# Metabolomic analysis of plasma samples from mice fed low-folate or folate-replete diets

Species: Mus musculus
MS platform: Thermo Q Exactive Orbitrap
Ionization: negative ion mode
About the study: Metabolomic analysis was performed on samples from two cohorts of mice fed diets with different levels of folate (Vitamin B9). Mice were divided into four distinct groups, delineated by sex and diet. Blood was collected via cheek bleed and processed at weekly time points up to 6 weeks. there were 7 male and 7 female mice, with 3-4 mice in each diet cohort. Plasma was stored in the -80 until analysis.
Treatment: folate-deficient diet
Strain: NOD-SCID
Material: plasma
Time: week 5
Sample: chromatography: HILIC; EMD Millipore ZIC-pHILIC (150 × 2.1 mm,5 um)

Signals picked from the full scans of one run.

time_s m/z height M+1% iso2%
463 212.076 2.5e5 19 -
463 401.183 2.2e5 - -
463 409.125 1.6e5 - -
463 869.919 1.6e5 - -
463 354.084 9.9e4 - -
463 302.137 8.0e4 - -
463 372.095 7.9e4 - -
463 392.148 7.9e4 - -
463 172.071 7.3e4 - -
463 869.519 6.8e4 - -
463 414.000 6.6e4 - -
463 966.133 6.2e4 - -
463 389.169 4.8e4 - -
463 341.162 4.8e4 - -
463 868.266 4.7e4 - -
463 363.057 4.4e4 - -
463 265.074 4.3e4 - -
463 238.987 3.7e4 - -
463 380.030 3.7e4 - -
464 142.999 2.7e5 - -
464 355.034 2.6e5 19 -
464 217.120 2.6e5 - -
464 405.106 2.0e5 - -
464 119.035 1.7e5 - -
464 336.899 1.6e5 23 -
464 869.620 1.4e5 - -
464 342.168 9.1e4 - -
464 362.019 8.9e4 - -
464 967.023 8.4e4 - -
464 937.634 7.5e4 - -
464 304.982 7.2e4 - -
464 285.975 6.7e4 - -
464 302.056 6.7e4 - -
464 94.984 5.7e4 - -
464 965.668 5.6e4 - -
464 207.997 5.5e4 - -
464 870.220 5.3e4 - -
464 330.998 5.1e4 - -
464 210.078 4.7e4 - -
464 336.022 4.5e4 - -
464 884.545 4.3e4 - -
464 760.109 4.1e4 - -
464 270.998 4.0e4 - -
464 442.037 3.9e4 - -
464 335.903 3.7e4 - -
465 966.911 1.7e5 - -
465 869.720 1.3e5 - -
465 870.019 1.2e5 - -
465 218.023 1.1e5 - -
465 888.571 1.1e5 - -
465 271.094 9.2e4 - -
465 155.002 9.1e4 - -
465 400.101 5.8e4 - -
465 235.122 4.8e4 - -
465 431.107 4.1e4 - -
465 406.904 4.1e4 - -
465 364.949 3.9e4 - -
466 208.994 2.3e5 - -
466 342.044 7.4e4 - -
466 253.020 6.7e4 - -
466 862.560 6.0e4 - -
466 729.346 5.3e4 - -
466 729.059 4.0e4 - -
468 360.124 2.9e5 23 -
468 286.971 2.1e5 - -
468 227.104 8.6e4 - -
468 967.134 7.9e4 - -
468 201.077 7.1e4 - -
468 401.158 5.5e4 - -
468 233.925 5.1e4 - -
468 219.172 4.3e4 - -
470 135.045 6.1e4 - -
470 252.069 4.8e4 - -
471 215.093 8.6e4 - -
472 341.173 1.7e5 14 -
473 324.073 1.8e5 16 -
473 159.078 7.8e4 - -
473 363.155 4.1e4 - -
473 304.081 4.1e4 - -
475 194.869 4.4e5 - -
475 869.820 1.4e5 - -
475 351.200 6.6e4 - -
476 289.105 1.8e5 - -
476 216.088 1.3e5 - -
476 246.099 1.2e5 - -
476 141.017 5.4e4 - -
476 225.039 4.6e4 - -
477 222.099 2.9e5 8 -
477 158.119 8.9e4 - -
477 160.098 5.7e4 - -
477 290.069 5.5e4 - -
477 327.161 5.0e4 - -
477 283.069 4.3e4 - -
477 262.130 3.7e4 - -
478 89.026 3.7e4 - -
479 293.069 6.8e4 - -
479 245.044 4.5e4 - -
479 225.056 4.4e4 - -
479 116.960 4.2e4 - -
479 337.096 4.1e4 - -
479 358.163 4.0e4 - -
479 282.066 3.7e4 - -
479 370.159 3.5e4 - -
481 105.936 3.1e5 - -
481 216.100 2.5e5 - -
482 207.831 1.8e5 - -
482 343.116 1.3e5 - -
482 243.119 4.1e4 - -
482 189.041 4.0e4 - -
482 205.072 3.6e4 - -
483 259.076 5.4e4 - -
483 132.067 5.0e4 - -
483 416.081 4.7e4 - -
483 236.060 3.8e4 - -
483 224.057 3.7e4 - -
484 360.012 2.1e5 - -
484 215.033 1.8e5 - -
484 438.986 1.3e5 23 -
484 299.069 7.5e4 - -
484 217.030 6.8e4 - -
484 296.764 6.7e4 - -
484 206.031 5.0e4 - -
484 190.036 4.5e4 - -
484 870.219 3.8e4 - -
484 417.189 3.6e4 - -
485 283.030 4.9e5 7 -
485 242.115 3.6e5 - -
485 366.110 2.6e5 - -
485 313.069 2.3e5 13 -
485 107.934 2.1e5 - -
485 113.025 1.9e5 - -
485 282.034 1.1e5 - -
485 225.089 7.9e4 - -
485 306.103 5.1e4 - -
485 175.073 4.8e4 - -
485 187.867 4.1e4 - -
485 283.802 3.8e4 - -
485 202.084 3.7e4 - -
486 205.833 4.6e5 - -
486 140.072 1.2e5 - -
486 194.940 6.3e4 - -
486 185.869 5.5e4 - -
486 153.017 4.8e4 - -
486 379.070 4.8e4 - -
486 253.094 4.0e4 - -
486 473.241 3.8e4 - -
486 134.974 3.6e4 - -
488 251.078 1.5e5 - -
488 148.992 4.2e4 - -
489 301.105 2.6e5 14 -
489 146.083 9.4e4 - -
489 114.020 7.1e4 - -
489 239.104 6.4e4 - -
489 320.080 5.6e4 - -
490 132.031 3.7e5 - -
490 122.968 6.0e4 - -
490 137.987 6.0e4 - -
490 276.055 5.7e4 - -
491 342.121 1.3e5 - -
491 201.125 6.8e4 - -
491 420.175 5.7e4 - -
491 203.093 5.3e4 - -
491 280.904 4.3e4 - -
492 220.083 1.1e5 - -
492 967.023 5.2e4 - -
492 869.580 3.6e4 - -
494 203.835 4.0e5 - -
494 102.056 2.3e5 - -
494 175.062 1.6e5 - -
494 344.103 1.3e5 - -
494 204.031 7.1e4 - -
494 254.016 6.5e4 - -
494 195.076 5.8e4 - -
494 156.945 4.7e4 - -
495 338.005 3.1e5 - -
495 327.058 8.4e4 - -
495 633.179 7.3e4 - -
495 166.035 6.3e4 - -
495 162.961 6.0e4 - -
495 171.078 5.5e4 - -
495 90.972 5.2e4 - -
495 375.128 5.0e4 - -
495 188.940 4.8e4 - -
495 386.974 3.5e4 - -
496 287.053 3.5e5 10 -
496 111.020 1.6e5 - -
496 351.068 5.0e4 - -
496 356.067 4.9e4 - -
496 242.068 4.4e4 - -
496 358.882 4.1e4 - -
496 353.083 3.6e4 - -
497 186.021 6.6e4 - -
497 160.062 4.8e4 - -
498 887.823 1.2e5 - -
498 359.100 7.4e4 - -
498 264.920 5.2e4 - -
498 354.050 4.1e4 - -
498 266.918 3.7e4 - -
499 76.970 5.0e5 - -
499 167.013 1.9e5 - -
499 986.693 1.2e5 - -
499 167.011 9.3e4 - -
499 255.954 6.8e4 - -
499 287.126 6.6e4 - -
499 887.619 5.6e4 - -
499 133.015 5.2e4 - -
499 227.104 4.4e4 - -
501 195.052 3.9e5 - -
501 173.082 1.4e5 - -
501 249.783 1.0e5 - -
501 152.996 8.4e4 - -
501 413.144 8.4e4 - -
501 247.784 7.5e4 - -
501 251.781 6.2e4 - -
501 183.016 4.3e4 - -
501 305.082 4.3e4 - -
501 214.073 4.0e4 - -
502 167.852 3.4e5 - -
502 888.124 2.3e5 - -
502 888.024 1.7e5 - -
502 171.848 1.5e5 - -
502 359.049 1.1e5 - -
502 258.783 6.2e4 - -
502 249.150 6.1e4 - -
502 739.684 5.1e4 - -
502 347.086 4.5e4 - -
502 243.019 4.4e4 - -
502 139.027 3.7e4 - -
502 90.954 3.6e4 - -
502 256.785 3.6e4 - -
503 168.019 4.7e5 7 7
503 166.014 4.1e5 - -
503 357.032 3.2e5 - -
503 347.048 2.0e5 - -
503 267.748 1.8e5 - -
503 182.032 1.8e5 - -
503 124.015 1.7e5 - -
503 216.831 1.2e5 - -
503 269.746 1.0e5 - -
503 378.110 8.0e4 - -
503 265.751 7.3e4 - -
503 345.070 7.3e4 - -
503 363.023 7.0e4 - -
503 444.961 5.2e4 - -
503 369.030 5.2e4 - -
503 267.097 5.1e4 - -
503 204.978 4.2e4 - -
504 222.765 3.8e5 - -
504 224.763 2.9e5 - -
504 807.293 1.8e5 - -
504 211.002 1.6e5 - -
504 220.767 1.5e5 - -
504 806.929 1.2e5 - -
504 807.475 1.2e5 - -
504 226.761 7.2e4 - -
504 306.708 7.1e4 - -
504 331.054 7.0e4 - -
504 165.006 5.9e4 - -
504 271.744 4.4e4 - -
504 379.031 3.9e4 - -
505 223.799 3.7e5 - -
505 221.801 2.7e5 - -
505 807.111 2.2e5 - -
505 127.898 2.2e5 - -
505 225.796 1.9e5 - -
505 413.072 1.8e5 - -
505 887.923 1.7e5 55 -
505 163.025 1.7e5 - -
505 97.004 1.7e5 - -
505 332.126 1.6e5 - -
505 368.126 1.5e5 - -
505 888.323 1.1e5 - -
505 739.850 9.3e4 - -
505 179.019 9.2e4 - -
505 333.070 7.6e4 - -
505 227.794 7.4e4 - -
505 807.567 7.3e4 - -
505 739.933 6.6e4 - -
505 346.082 6.1e4 - -
505 308.707 5.6e4 - -
505 739.766 5.4e4 - -
505 141.056 3.8e4 - -
505 207.052 3.5e4 - -
506 181.072 4.4e5 - -
506 303.059 4.4e5 10 -
506 337.064 1.7e5 - -
506 325.041 1.2e5 - -
506 182.811 1.1e5 - -
506 103.004 1.0e5 - -
506 315.057 7.5e4 - -
506 987.137 7.0e4 - -
506 352.657 5.0e4 - -
506 248.060 3.6e4 - -
508 213.785 3.8e5 - -
508 248.946 3.7e5 - -
508 325.096 3.7e5 14 -
508 246.948 3.5e5 - -
508 215.782 2.2e5 - -
508 211.787 1.7e5 - -
508 807.384 1.4e5 - -
508 324.099 1.3e5 - -
508 888.224 1.0e5 - -
508 140.920 1.0e5 - -
508 255.823 9.5e4 - -
508 257.734 7.9e4 - -
508 259.732 7.9e4 - -
508 217.779 7.7e4 - -
508 133.087 6.6e4 - -
508 394.960 6.4e4 - -
508 268.930 5.3e4 - -
508 346.119 4.6e4 - -
508 270.928 4.2e4 - -
508 350.658 3.8e4 - -
508 310.706 3.7e4 - -
509 316.982 4.4e5 11 -
509 334.993 2.1e5 - -
509 807.201 1.9e5 - -
509 214.996 1.6e5 - -
509 260.731 1.3e5 - -
509 218.779 1.3e5 - -
509 986.914 1.2e5 - -
509 315.986 1.1e5 - -
509 293.049 7.6e4 - -
509 309.064 7.0e4 - -
509 313.024 6.5e4 - -
509 333.996 5.7e4 - -
509 201.803 5.0e4 - -
509 104.072 3.5e4 - -
510 344.147 4.5e5 15 -
510 197.808 4.2e5 - -
510 322.084 3.0e5 - -
510 216.781 2.7e5 - -
510 199.806 2.2e5 - -
510 173.829 2.2e5 - -
510 192.989 1.7e5 - -
510 212.786 1.4e5 - -
510 142.918 1.3e5 - -
510 807.019 1.1e5 - -
510 258.733 9.9e4 - -
510 224.980 9.3e4 - -
510 262.996 7.9e4 - -
510 214.957 7.6e4 - -
510 262.729 6.6e4 - -
510 194.986 6.6e4 - -
510 229.072 6.5e4 - -
510 238.936 5.9e4 - -
510 271.950 5.1e4 - -
510 351.003 4.3e4 - -
511 214.784 2.9e5 - -
511 195.811 2.8e5 - -
511 346.163 2.6e5 20 -
511 332.860 1.8e5 21 -
511 330.862 1.8e5 - -
511 238.008 1.6e5 - -
511 246.099 1.0e5 - -
511 216.955 8.0e4 - -
511 292.005 5.9e4 - -
511 103.999 5.6e4 - -
511 696.092 3.8e4 - -
512 254.883 4.4e5 - -
512 252.885 4.1e5 - -
512 138.860 3.0e5 - -
512 208.986 1.8e5 - -
512 228.088 1.7e5 - -
512 149.046 1.4e5 - -
512 324.083 1.3e5 - -
512 238.961 1.2e5 - -
512 236.963 1.0e5 - -
512 194.997 7.4e4 - -
512 305.055 7.4e4 - -
512 292.087 7.4e4 - -
512 290.992 6.8e4 - -
512 273.110 6.3e4 - -
512 288.994 5.5e4 - -
512 243.099 4.9e4 - -
512 253.885 4.8e4 - -
512 135.895 4.6e4 - -
512 262.759 4.2e4 - -
512 190.036 4.2e4 - -
512 195.011 3.7e4 - -
513 173.010 5.1e5 - -
513 232.083 1.8e5 - -
513 114.031 1.7e5 - -
513 182.825 9.1e4 - -
513 112.988 8.8e4 - -
513 176.826 8.8e4 - -
513 417.181 8.0e4 - -
513 152.872 7.9e4 - -
513 210.983 7.6e4 - -
513 228.010 6.1e4 - -
513 184.823 5.8e4 - -
513 376.868 5.8e4 - -
513 260.998 5.7e4 - -
513 740.016 5.7e4 - -
513 374.870 5.2e4 - -
513 72.240 5.0e4 - -
513 326.092 5.0e4 - -
513 132.873 4.3e4 - -
513 694.093 3.7e4 - -
515 217.049 2.9e5 - -
